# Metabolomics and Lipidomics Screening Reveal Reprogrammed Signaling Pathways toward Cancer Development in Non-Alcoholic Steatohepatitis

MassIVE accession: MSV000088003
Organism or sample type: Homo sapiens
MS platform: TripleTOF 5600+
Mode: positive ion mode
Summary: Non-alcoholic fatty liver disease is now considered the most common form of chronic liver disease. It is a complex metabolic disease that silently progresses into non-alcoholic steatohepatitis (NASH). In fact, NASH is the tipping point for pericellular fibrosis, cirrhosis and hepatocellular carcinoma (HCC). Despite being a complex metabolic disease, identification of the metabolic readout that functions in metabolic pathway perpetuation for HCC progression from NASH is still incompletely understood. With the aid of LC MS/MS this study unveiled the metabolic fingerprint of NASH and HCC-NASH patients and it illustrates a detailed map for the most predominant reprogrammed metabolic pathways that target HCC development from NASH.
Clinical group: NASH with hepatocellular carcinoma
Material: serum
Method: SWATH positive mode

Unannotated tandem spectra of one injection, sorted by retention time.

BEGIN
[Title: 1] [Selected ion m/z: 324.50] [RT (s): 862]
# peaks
(81.069 334), (119.086 214), (133.100 246), (165.092 227), (165.164 626), (189.163 650), (207.172 443), (269.131 266), (279.233 757), (285.190 1000),
(291.190 253), (294.249 238), (295.225 220), (301.158 370), (302.214 524), (312.251 270), (313.159 269), (314.340 645), (318.296 774), (319.194 266),
(319.289 242), (320.296 346)
END

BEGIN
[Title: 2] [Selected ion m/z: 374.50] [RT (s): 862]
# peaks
(105.071 1000), (113.060 908), (121.100 252), (135.117 240), (149.024 968), (233.131 250), (249.186 251), (266.999 269), (352.242 301), (353.212 842),
(354.209 266), (355.072 414), (355.254 431), (356.258 240), (357.280 528), (359.192 339), (362.328 671), (363.332 410), (365.167 375), (369.166 326),
(371.095 415), (371.234 308)
END

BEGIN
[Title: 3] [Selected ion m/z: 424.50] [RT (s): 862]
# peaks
(76.039 34), (105.068 29), (113.059 30), (149.131 28), (158.079 53), (159.115 29), (161.133 30), (175.147 36), (177.123 31), (201.161 74),
(213.163 31), (215.177 57), (238.144 34), (321.255 132), (322.259 35), (339.268 227), (340.271 55), (387.180 57), (409.162 82), (414.299 1000),
(415.304 359), (416.308 113)
END

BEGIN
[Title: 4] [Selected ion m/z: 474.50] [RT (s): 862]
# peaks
(184.072 51), (201.163 58), (321.254 109), (339.264 168), (341.015 84), (414.296 1000), (415.301 401), (416.305 86), (429.088 59), (432.310 447),
(433.312 191), (445.117 85), (450.317 297), (451.319 114), (456.331 357), (457.185 61), (457.330 132), (464.274 117), (467.197 60), (469.250 63),
(470.272 55), (472.299 623)
END

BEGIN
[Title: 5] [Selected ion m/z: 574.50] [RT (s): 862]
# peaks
(180.103 399), (301.156 763), (303.171 273), (363.286 325), (381.296 213), (464.286 944), (465.289 346), (470.269 214), (483.116 369), (500.311 244),
(518.332 264), (526.226 291), (553.287 231), (555.274 216), (556.373 211), (559.296 667), (561.342 290), (565.301 259), (569.179 1000), (569.318 339),
(570.185 428), (571.312 303)
END

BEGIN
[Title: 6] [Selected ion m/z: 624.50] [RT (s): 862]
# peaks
(221.085 192), (299.138 458), (355.069 464), (356.073 295), (383.331 335), (397.315 192), (399.325 280), (526.228 191), (601.291 251), (602.154 272),
(603.305 188), (610.184 1000), (610.303 197), (611.190 531), (612.179 508), (613.183 194), (613.297 582), (613.397 210), (614.303 210), (615.321 497),
(617.281 465), (618.254 259)
END

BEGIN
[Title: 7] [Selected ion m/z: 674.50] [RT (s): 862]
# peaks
(302.214 193), (329.149 287), (429.083 141), (475.321 162), (526.228 160), (528.232 184), (645.278 135), (651.350 1000), (652.356 660), (653.339 494),
(655.274 665), (657.239 312), (660.258 137), (661.265 137), (663.265 332), (663.331 154), (664.263 348), (665.325 157), (669.209 384), (670.394 199),
(671.204 450), (672.230 254)
END

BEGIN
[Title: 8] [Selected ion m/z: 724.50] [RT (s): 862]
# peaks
(495.113 189), (513.126 253), (669.198 364), (701.226 611), (702.219 219), (702.341 267), (703.212 314), (703.344 541), (704.344 232), (705.353 255),
(707.365 256), (710.405 422), (711.332 281), (715.242 293), (715.332 396), (716.319 222), (717.215 1000), (717.347 288), (718.214 517), (718.363 293),
(719.218 361), (720.219 186)
END

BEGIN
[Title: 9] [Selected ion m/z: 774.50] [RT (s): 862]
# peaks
(120.079 660), (159.089 419), (184.071 430), (302.212 697), (472.297 550), (526.229 532), (561.386 424), (751.342 418), (753.307 489), (754.448 1000),
(755.454 754), (758.222 611), (758.584 755), (759.233 770), (761.354 801), (763.219 466), (763.392 583), (764.259 688), (766.472 452), (768.413 438),
(768.485 408), (772.454 702)
END

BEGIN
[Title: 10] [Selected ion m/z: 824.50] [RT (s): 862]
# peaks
(86.097 361), (120.081 1000), (129.104 305), (136.077 604), (159.091 427), (248.127 304), (416.218 714), (526.234 397), (704.370 288), (718.355 260),
(806.433 248), (807.437 300), (808.391 286), (809.414 249), (811.406 279), (815.125 301), (815.437 442), (818.420 272), (818.489 266), (819.463 399),
(820.474 251), (821.455 266)
END

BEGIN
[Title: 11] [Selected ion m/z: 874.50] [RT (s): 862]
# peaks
(120.082 928), (129.103 332), (136.076 528), (159.091 401), (248.125 337), (398.195 321), (414.300 391), (416.216 1000), (450.322 409), (684.328 406),
(702.341 656), (820.437 384), (846.477 357), (853.026 393), (853.446 385), (854.376 444), (859.547 429), (860.681 316), (860.819 428), (869.510 326),
(870.469 388), (870.956 327)
END

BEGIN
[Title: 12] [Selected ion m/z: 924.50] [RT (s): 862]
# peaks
(120.080 589), (136.074 456), (147.075 244), (248.126 401), (270.147 259), (416.215 1000), (472.299 284), (488.276 717), (489.281 297), (702.351 495),
(797.411 252), (910.377 292), (912.111 265), (912.239 249), (913.677 243), (914.000 238), (914.475 243), (917.401 287), (917.954 390), (920.661 293),
(921.948 266), (922.157 293)
END

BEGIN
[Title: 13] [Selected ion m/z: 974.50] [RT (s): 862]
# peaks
(120.082 452), (136.076 330), (147.078 272), (248.127 304), (288.155 285), (398.205 239), (416.216 1000), (417.217 210), (556.275 197), (684.336 229),
(702.337 521), (703.345 196), (967.512 209), (969.114 193), (970.863 209), (971.075 333), (971.257 285), (971.478 191), (972.001 194), (972.227 367),
(972.393 221), (972.941 237)
END

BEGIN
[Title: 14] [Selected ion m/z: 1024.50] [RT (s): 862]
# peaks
(120.081 385), (136.077 262), (147.077 227), (248.126 390), (270.146 177), (288.159 249), (398.200 297), (416.216 1000), (417.215 294), (556.263 235),
(657.233 196), (702.338 508), (703.350 255), (1005.297 175), (1006.549 234), (1007.064 192), (1007.501 205), (1012.605 172), (1013.532 198), (1015.791 176),
(1020.442 200), (1021.495 180)
END

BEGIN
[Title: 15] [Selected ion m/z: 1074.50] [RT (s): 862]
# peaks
(120.081 191), (147.077 179), (248.125 249), (288.160 272), (398.204 200), (416.215 1000), (417.221 201), (556.279 228), (702.346 534), (703.354 235),
(815.437 160), (1040.082 147), (1053.026 147), (1053.632 160), (1061.508 151), (1066.275 154), (1072.564 149)
END

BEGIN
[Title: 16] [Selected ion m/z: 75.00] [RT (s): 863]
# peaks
(51.025 23), (53.003 156), (53.037 42), (55.053 37), (56.049 37), (58.032 26), (59.050 1000), (60.051 38), (60.081 53), (61.032 374),
(67.056 27), (67.990 40), (69.046 55), (70.064 69), (72.080 56), (73.063 56)
END

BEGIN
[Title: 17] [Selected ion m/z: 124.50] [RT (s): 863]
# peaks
(55.052 102), (56.045 85), (58.064 572), (59.049 387), (61.028 119), (65.038 209), (66.041 86), (67.054 86), (70.066 153), (72.081 97),
(73.063 176), (78.038 121), (79.050 196), (91.055 87), (100.072 91), (108.079 110), (109.070 142), (114.089 89), (117.066 91), (118.086 1000),
(121.028 159), (122.098 126)
END

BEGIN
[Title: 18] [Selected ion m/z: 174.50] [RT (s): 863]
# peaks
(67.053 221), (77.038 127), (84.959 154), (91.055 125), (93.065 147), (102.089 125), (113.062 138), (121.104 127), (133.064 286), (135.044 187),
(135.103 337), (149.021 437), (151.091 231), (153.115 232), (156.077 180), (158.151 1000), (161.099 275), (162.120 147), (163.121 167), (170.097 379),
(171.147 218), (172.169 152)
END

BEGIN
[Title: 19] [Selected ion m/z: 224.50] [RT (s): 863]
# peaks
(95.084 275), (129.067 292), (135.081 455), (144.082 363), (148.075 260), (149.022 831), (151.075 480), (159.066 418), (161.102 283), (162.089 258),
(175.152 321), (177.054 257), (188.103 278), (189.104 660), (191.145 280), (194.161 275), (195.139 1000), (203.120 472), (205.158 816), (214.091 326),
(217.108 284), (220.182 308)
END

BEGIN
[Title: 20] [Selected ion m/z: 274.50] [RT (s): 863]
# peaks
(57.070 33), (95.085 20), (121.029 38), (149.024 1000), (150.027 142), (151.029 21), (171.132 32), (195.140 25), (201.046 29), (205.085 78),
(221.112 29), (237.149 65), (238.148 23), (239.148 22), (242.248 26), (251.201 25), (255.164 30), (256.301 43)
END

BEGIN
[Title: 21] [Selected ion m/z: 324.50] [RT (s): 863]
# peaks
(81.070 238), (95.087 187), (109.102 197), (133.100 254), (165.166 596), (189.163 455), (207.176 376), (269.134 190), (278.222 189), (279.233 1000),
(280.133 211), (280.236 305), (285.190 536), (295.229 190), (302.215 416), (308.189 184), (312.260 349), (314.342 621), (315.139 207), (318.302 562),
(319.300 212), (320.290 255)
END

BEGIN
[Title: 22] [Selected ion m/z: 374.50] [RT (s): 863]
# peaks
(105.071 794), (113.061 795), (149.025 806), (213.157 191), (333.255 250), (341.246 194), (349.274 221), (353.213 1000), (354.213 274), (355.072 257),
(355.267 228), (357.279 570), (359.181 188), (362.329 542), (363.240 213), (364.240 189), (365.174 380), (365.319 297), (367.182 340), (368.219 250),
(369.212 203), (370.352 298)
END

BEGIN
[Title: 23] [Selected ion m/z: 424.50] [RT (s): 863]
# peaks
(105.070 66), (113.059 42), (121.065 53), (133.100 32), (158.082 47), (175.148 34), (201.164 88), (215.180 50), (267.124 33), (321.257 115),
(322.261 38), (339.269 191), (340.272 46), (387.180 120), (388.180 33), (409.166 132), (410.166 36), (413.158 46), (414.301 1000), (415.305 368),
(416.311 117), (417.317 35)
END

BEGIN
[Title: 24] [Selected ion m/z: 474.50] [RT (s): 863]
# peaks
(321.259 95), (339.268 172), (341.016 189), (414.300 1000), (415.303 404), (429.092 100), (432.310 423), (433.312 176), (445.115 145), (450.313 283),
(451.320 91), (454.277 84), (455.270 104), (456.331 509), (457.177 77), (457.331 137), (464.282 187), (465.313 127), (469.247 113), (470.275 82),
(471.272 78), (472.302 981)
END

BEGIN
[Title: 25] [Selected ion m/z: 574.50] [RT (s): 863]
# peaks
(180.103 585), (301.154 749), (303.173 258), (363.289 305), (464.283 743), (465.284 294), (470.257 239), (510.251 244), (553.231 348), (554.337 231),
(555.301 259), (557.315 723), (559.274 549), (561.236 233), (561.319 299), (565.300 290), (567.292 366), (569.174 1000), (569.304 330), (570.182 476),
(570.313 234), (571.289 278)
END

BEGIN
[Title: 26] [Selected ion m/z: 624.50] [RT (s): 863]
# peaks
(299.137 908), (355.072 545), (383.328 488), (399.325 589), (601.298 695), (602.154 590), (603.157 226), (604.294 231), (605.321 244), (608.322 292),
(610.188 1000), (611.187 668), (611.303 245), (612.185 365), (613.182 294), (613.300 737), (613.380 224), (614.295 327), (615.315 525), (616.311 393),
(617.294 569), (618.241 224)
END

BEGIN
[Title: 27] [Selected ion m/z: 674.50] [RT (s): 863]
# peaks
(285.190 168), (302.212 427), (329.151 260), (429.091 150), (475.314 170), (526.227 152), (631.228 204), (651.338 1000), (652.352 446), (653.332 343),
(654.354 150), (655.260 393), (656.269 224), (657.256 386), (661.270 449), (663.259 773), (664.275 411), (665.323 144), (669.202 222), (670.354 148),
(671.206 504), (672.217 192)
END

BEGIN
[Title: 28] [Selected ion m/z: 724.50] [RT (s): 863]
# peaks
(425.132 149), (495.124 148), (669.192 211), (701.221 354), (702.223 300), (702.335 221), (703.207 167), (703.325 394), (704.342 177), (705.316 285),
(708.406 286), (709.342 168), (711.404 147), (715.247 173), (715.325 203), (716.172 149), (717.204 1000), (717.348 342), (718.213 447), (719.205 234),
(720.315 244), (721.307 164)
END

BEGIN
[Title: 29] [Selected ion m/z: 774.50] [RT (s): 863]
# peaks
(120.082 668), (136.076 277), (159.091 350), (302.218 428), (416.222 259), (585.359 305), (702.360 294), (752.261 271), (752.448 796), (754.438 1000),
(754.993 436), (758.552 284), (759.404 361), (760.412 306), (761.244 304), (761.370 393), (763.042 327), (764.506 352), (765.279 284), (765.507 284),
(766.362 582), (768.425 383)
END

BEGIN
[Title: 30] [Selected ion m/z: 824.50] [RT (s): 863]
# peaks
(86.097 420), (120.081 1000), (129.103 346), (136.076 587), (159.093 305), (248.126 349), (398.207 295), (416.212 793), (526.243 339), (702.348 414),
(781.404 284), (804.298 353), (807.402 346), (807.972 314), (809.377 460), (810.419 274), (815.435 382), (816.436 536), (817.456 317), (817.619 283),
(818.399 309), (818.484 300)
END

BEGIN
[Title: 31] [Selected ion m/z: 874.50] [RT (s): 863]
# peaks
(86.096 348), (120.081 897), (136.076 524), (147.076 264), (159.094 242), (248.121 338), (414.302 440), (416.216 1000), (684.346 237), (702.348 464),
(763.375 262), (778.389 229), (797.417 268), (815.417 344), (852.417 277), (853.191 226), (853.394 252), (854.428 347), (859.305 264), (860.471 291),
(863.464 335), (864.478 229)
END

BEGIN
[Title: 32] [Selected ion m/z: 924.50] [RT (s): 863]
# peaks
(86.096 234), (120.081 735), (136.077 483), (147.076 272), (248.125 408), (270.144 201), (398.203 287), (416.216 1000), (417.221 242), (488.276 324),
(574.276 205), (684.331 344), (702.343 547), (816.416 275), (879.447 210), (906.712 231), (911.471 232), (911.949 201), (915.521 219), (919.836 395),
(921.626 247), (922.148 378)
END

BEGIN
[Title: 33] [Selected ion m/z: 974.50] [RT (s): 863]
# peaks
(120.082 434), (136.077 288), (147.077 291), (248.126 312), (288.156 226), (398.201 301), (416.216 1000), (417.220 249), (556.271 192), (684.329 207),
(702.343 498), (963.482 176), (965.555 203), (966.399 195), (968.321 183), (968.434 201), (969.828 177), (970.862 244), (971.058 195), (972.187 199),
(972.386 178), (972.918 177)
END

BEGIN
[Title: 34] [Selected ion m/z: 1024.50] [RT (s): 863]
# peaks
(120.081 331), (136.075 202), (147.078 299), (248.125 244), (288.156 244), (398.204 155), (416.215 1000), (417.218 190), (556.271 197), (645.328 202),
(702.336 401), (815.423 175), (816.447 166), (944.469 143), (1005.317 160), (1007.489 148), (1008.240 234), (1009.715 148), (1019.855 152), (1020.520 161),
(1021.498 146), (1022.727 146)
END

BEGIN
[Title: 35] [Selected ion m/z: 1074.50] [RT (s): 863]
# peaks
(120.081 218), (248.125 231), (288.157 254), (398.197 192), (416.215 1000), (417.215 277), (544.274 149), (702.343 400), (703.348 164), (815.423 170),
(1043.537 176), (1053.127 182), (1062.998 156), (1064.352 169), (1067.560 148), (1068.971 151)
END

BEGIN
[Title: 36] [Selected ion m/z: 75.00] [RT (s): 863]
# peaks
(53.003 99), (53.040 38), (53.999 38), (58.067 30), (58.872 20), (59.050 1000), (60.081 35), (61.036 136), (65.040 47), (67.056 21),
(69.044 129), (70.065 38), (72.079 55)
END

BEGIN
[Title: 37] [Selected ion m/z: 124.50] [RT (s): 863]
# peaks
(56.049 112), (58.064 518), (59.048 626), (59.071 339), (60.046 192), (61.028 116), (65.037 231), (66.040 100), (69.068 114), (70.064 176),
(72.078 275), (73.064 117), (77.037 251), (79.055 88), (84.958 103), (89.059 152), (93.058 490), (95.087 96), (109.006 117), (114.092 159),
(118.083 1000), (121.024 397)
END

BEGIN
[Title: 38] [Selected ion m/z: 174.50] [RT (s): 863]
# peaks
(73.064 182), (83.086 173), (93.067 177), (102.091 186), (105.067 241), (119.084 188), (120.079 176), (135.043 261), (149.023 351), (150.022 357),
(151.075 204), (151.116 168), (157.076 180), (158.094 239), (158.152 1000), (159.074 167), (159.156 173), (161.109 168), (163.037 257), (164.034 204),
(170.093 202), (171.147 218)
END

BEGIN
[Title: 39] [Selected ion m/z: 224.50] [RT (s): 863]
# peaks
(95.088 297), (121.065 250), (135.082 425), (141.002 256), (143.073 260), (145.103 315), (148.079 442), (149.024 1000), (151.074 306), (158.029 313),
(159.066 322), (165.091 370), (169.116 282), (175.149 263), (189.103 549), (191.147 253), (193.087 580), (195.140 672), (205.160 831), (214.087 365),
(217.165 262), (220.184 460)
END

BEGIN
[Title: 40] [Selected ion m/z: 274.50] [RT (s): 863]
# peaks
(57.071 36), (81.070 41), (107.083 37), (121.030 36), (133.097 33), (149.024 1000), (150.026 151), (159.114 29), (165.167 42), (171.138 55),
(189.168 35), (195.137 47), (201.047 65), (205.085 36), (235.171 36), (237.149 96), (253.143 29), (255.174 30), (256.300 88), (257.116 28),
(261.226 38), (270.284 43)
END

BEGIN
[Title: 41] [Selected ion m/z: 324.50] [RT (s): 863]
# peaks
(81.070 146), (95.086 201), (121.100 152), (133.101 183), (147.117 155), (165.165 405), (189.164 483), (207.177 270), (227.119 158), (269.132 145),
(279.233 1000), (280.239 240), (285.187 309), (295.230 147), (298.254 173), (301.171 171), (302.213 193), (312.257 185), (314.342 479), (318.295 492),
(319.170 205), (320.298 151)
END

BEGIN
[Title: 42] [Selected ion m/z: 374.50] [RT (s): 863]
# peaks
(105.068 1000), (112.894 106), (113.059 489), (121.064 179), (149.022 396), (167.034 135), (351.211 158), (353.206 755), (354.210 170), (355.207 148),
(355.265 142), (357.279 425), (358.286 245), (361.149 133), (362.325 312), (365.160 130), (365.231 103), (367.191 130), (369.174 117), (370.346 107),
(371.105 142), (371.335 148)
END

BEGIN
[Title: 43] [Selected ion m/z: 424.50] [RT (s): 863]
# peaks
(105.069 253), (113.060 47), (121.065 180), (129.055 43), (147.065 59), (158.081 47), (175.148 50), (201.163 79), (215.180 64), (267.124 114),
(321.256 152), (322.263 42), (339.268 183), (340.273 69), (387.179 394), (388.180 146), (409.163 337), (410.163 108), (413.163 46), (414.300 1000),
(415.305 306), (416.312 138)
END

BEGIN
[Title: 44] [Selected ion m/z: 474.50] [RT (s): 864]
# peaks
(184.075 74), (321.258 122), (339.269 176), (341.019 105), (414.302 1000), (415.304 411), (416.307 78), (432.312 434), (433.314 197), (445.120 122),
(450.320 260), (451.323 104), (454.295 71), (456.334 444), (457.178 89), (457.337 128), (463.243 74), (464.283 168), (465.291 70), (466.296 83),
(469.254 83), (472.305 746)
END

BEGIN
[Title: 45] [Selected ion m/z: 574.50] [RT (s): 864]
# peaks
(180.103 478), (301.156 741), (363.295 254), (464.282 521), (465.287 232), (470.266 292), (483.122 325), (517.334 220), (546.186 217), (551.215 218),
(552.227 227), (553.275 332), (557.323 463), (559.281 662), (560.301 229), (561.311 250), (564.360 235), (565.224 285), (569.179 1000), (569.313 335),
(570.186 252), (571.301 323)
END

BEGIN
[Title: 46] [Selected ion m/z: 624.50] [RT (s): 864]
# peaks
(299.138 591), (355.069 662), (383.331 422), (399.321 259), (601.296 288), (602.154 554), (603.161 198), (607.317 215), (609.313 315), (610.184 1000),
(611.189 530), (611.286 264), (612.180 372), (613.185 191), (613.302 713), (613.410 256), (614.304 286), (615.310 595), (617.263 318), (620.300 195),
(621.207 218), (621.296 188)
END

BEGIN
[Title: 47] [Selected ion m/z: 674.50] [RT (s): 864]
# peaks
(285.188 280), (302.216 729), (303.222 152), (329.148 210), (429.088 138), (631.242 181), (651.211 172), (651.346 1000), (652.354 525), (653.349 334),
(655.269 375), (656.259 157), (657.254 246), (659.303 154), (661.247 240), (663.271 543), (664.268 229), (665.332 141), (667.363 229), (669.197 139),
(670.402 139), (671.218 287)
END

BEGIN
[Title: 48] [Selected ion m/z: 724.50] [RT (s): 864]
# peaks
(495.115 229), (669.187 217), (670.203 246), (701.217 651), (701.367 238), (702.338 323), (703.348 355), (704.213 193), (705.315 193), (707.334 234),
(710.392 183), (711.356 162), (713.269 163), (715.324 352), (716.180 163), (717.211 1000), (717.341 297), (718.204 394), (718.351 234), (719.202 235),
(719.375 178), (721.308 169)
END

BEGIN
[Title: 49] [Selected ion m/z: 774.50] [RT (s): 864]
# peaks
(86.097 372), (120.081 835), (136.078 551), (159.091 387), (302.215 432), (409.159 1000), (416.216 470), (526.241 344), (703.356 317), (752.442 559),
(753.373 365), (754.286 534), (754.450 557), (755.280 415), (758.379 437), (758.552 367), (760.233 379), (763.258 562), (763.376 318), (765.378 650),
(767.338 404), (770.379 393)
END

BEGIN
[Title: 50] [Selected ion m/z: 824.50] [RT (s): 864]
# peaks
(86.096 134), (120.081 480), (129.103 192), (136.076 218), (159.090 152), (248.124 134), (398.197 167), (416.208 408), (425.136 1000), (426.135 171),
(539.273 124), (719.393 124), (803.319 148), (809.368 177), (810.400 127), (814.439 136), (815.468 132), (816.429 289), (817.405 132), (820.508 158),
(822.494 166), (822.723 136)
END

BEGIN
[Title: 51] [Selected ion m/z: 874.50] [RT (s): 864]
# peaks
(86.096 336), (120.081 809), (129.102 358), (136.077 409), (416.212 1000), (425.139 279), (432.312 286), (440.224 256), (450.320 264), (702.344 406),
(852.445 272), (853.471 333), (854.137 271), (854.435 418), (855.474 266), (861.410 342), (861.592 267), (862.436 404), (863.959 304), (869.110 282),
(870.962 260), (871.447 268)
END

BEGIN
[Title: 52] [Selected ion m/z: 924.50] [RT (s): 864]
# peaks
(120.082 756), (136.076 565), (147.077 298), (248.125 333), (288.154 326), (398.198 320), (416.216 1000), (417.221 315), (488.274 332), (684.329 309),
(702.328 521), (762.898 276), (907.514 271), (908.134 459), (909.492 294), (910.505 306), (910.676 397), (915.482 340), (916.597 267), (917.485 335),
(921.046 284), (921.505 308)
END

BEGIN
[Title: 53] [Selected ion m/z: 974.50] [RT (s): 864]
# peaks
(120.081 432), (136.077 363), (147.078 256), (248.127 403), (288.159 264), (398.197 325), (416.216 1000), (417.220 229), (556.280 199), (574.285 194),
(645.329 196), (684.329 276), (702.337 595), (703.337 232), (944.483 202), (966.365 183), (967.404 211), (969.341 178), (971.110 196), (971.987 187),
(972.280 223), (972.423 178)
END

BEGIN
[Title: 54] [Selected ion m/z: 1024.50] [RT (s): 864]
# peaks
(86.097 162), (120.081 320), (136.077 269), (147.076 188), (248.127 308), (288.157 311), (398.204 304), (416.214 1000), (417.218 252), (684.331 237),
(702.339 573), (703.339 179), (815.428 178), (1004.670 185), (1005.295 166), (1006.785 198), (1008.509 182), (1010.469 173), (1018.500 211), (1019.567 161),
(1022.005 244), (1022.722 199)
END

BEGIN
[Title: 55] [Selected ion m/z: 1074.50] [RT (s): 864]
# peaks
(120.079 180), (136.075 161), (147.077 173), (248.124 233), (288.154 331), (398.202 150), (416.212 1000), (417.219 309), (556.260 209), (702.343 537),
(703.340 296), (815.433 191), (816.414 174), (1052.099 213)
END

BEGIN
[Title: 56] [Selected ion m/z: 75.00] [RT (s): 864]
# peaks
(53.002 150), (53.039 68), (54.007 40), (56.051 45), (57.071 20), (58.064 47), (59.049 1000), (60.047 91), (60.080 21), (61.025 52),
(61.041 84), (65.037 33), (69.043 100), (70.062 100), (72.081 57)
END

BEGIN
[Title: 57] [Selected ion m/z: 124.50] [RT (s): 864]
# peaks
(51.021 77), (56.049 81), (58.065 406), (59.048 493), (59.071 111), (65.037 328), (70.066 173), (72.080 200), (73.065 251), (77.039 132),
(79.049 63), (80.048 64), (86.054 79), (91.050 95), (93.055 103), (106.064 88), (109.007 74), (109.077 89), (114.090 122), (118.085 1000),
(121.025 181), (122.036 118)
END

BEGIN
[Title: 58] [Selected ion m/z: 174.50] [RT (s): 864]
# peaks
(59.049 164), (73.064 280), (77.038 188), (84.957 216), (93.067 193), (95.083 169), (107.081 193), (112.894 170), (117.055 252), (128.062 196),
(133.064 261), (135.042 287), (142.067 222), (149.021 432), (155.073 247), (158.151 1000), (159.093 236), (159.157 168), (161.093 219), (162.117 185),
(163.086 221), (170.095 252)
END

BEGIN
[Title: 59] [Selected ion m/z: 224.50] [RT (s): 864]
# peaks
(93.070 294), (95.086 331), (119.090 264), (129.072 236), (135.081 283), (141.003 271), (144.081 244), (148.077 310), (149.024 968), (151.078 274),
(155.081 246), (159.065 363), (162.092 355), (175.147 302), (188.096 320), (189.104 464), (193.088 407), (195.141 465), (203.134 375), (205.160 1000),
(206.170 292), (220.185 546)
END

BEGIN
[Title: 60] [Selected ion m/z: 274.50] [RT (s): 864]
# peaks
(57.069 27), (67.053 27), (81.070 37), (95.085 35), (119.049 23), (121.026 34), (133.098 23), (149.022 1000), (150.025 114), (161.097 39),
(195.133 41), (201.047 50), (205.086 82), (237.147 96), (239.155 29), (241.178 33), (243.211 33), (255.179 25), (256.304 34), (257.138 27),
(270.275 23), (271.192 24)
END

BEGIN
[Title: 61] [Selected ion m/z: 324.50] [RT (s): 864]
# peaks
(81.070 112), (95.084 180), (109.100 96), (113.059 76), (133.099 116), (147.117 85), (165.162 261), (189.163 211), (207.173 175), (261.219 117),
(279.230 1000), (280.231 160), (285.187 325), (297.126 75), (297.243 147), (301.162 95), (302.211 94), (312.252 102), (314.149 75), (314.342 191),
(318.294 197), (320.289 92)
END

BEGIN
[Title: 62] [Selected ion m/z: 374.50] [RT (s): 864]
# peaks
(69.034 35), (93.068 40), (105.069 1000), (106.071 91), (113.059 194), (121.064 148), (129.054 42), (147.064 73), (149.022 174), (267.118 43),
(321.254 35), (353.160 43), (353.205 304), (354.206 63), (355.071 74), (355.212 63), (357.275 160), (358.287 53), (362.318 67), (367.209 36),
(369.160 45), (370.137 38)
END

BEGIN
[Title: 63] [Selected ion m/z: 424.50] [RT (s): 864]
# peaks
(69.034 68), (93.070 64), (105.070 901), (106.073 81), (121.066 632), (122.069 89), (129.055 95), (147.065 174), (267.124 307), (268.128 78),
(281.102 61), (321.257 83), (339.267 164), (387.181 1000), (388.184 493), (404.206 72), (409.163 675), (410.169 210), (411.167 56), (414.302 699),
(415.306 230), (416.315 106)
END
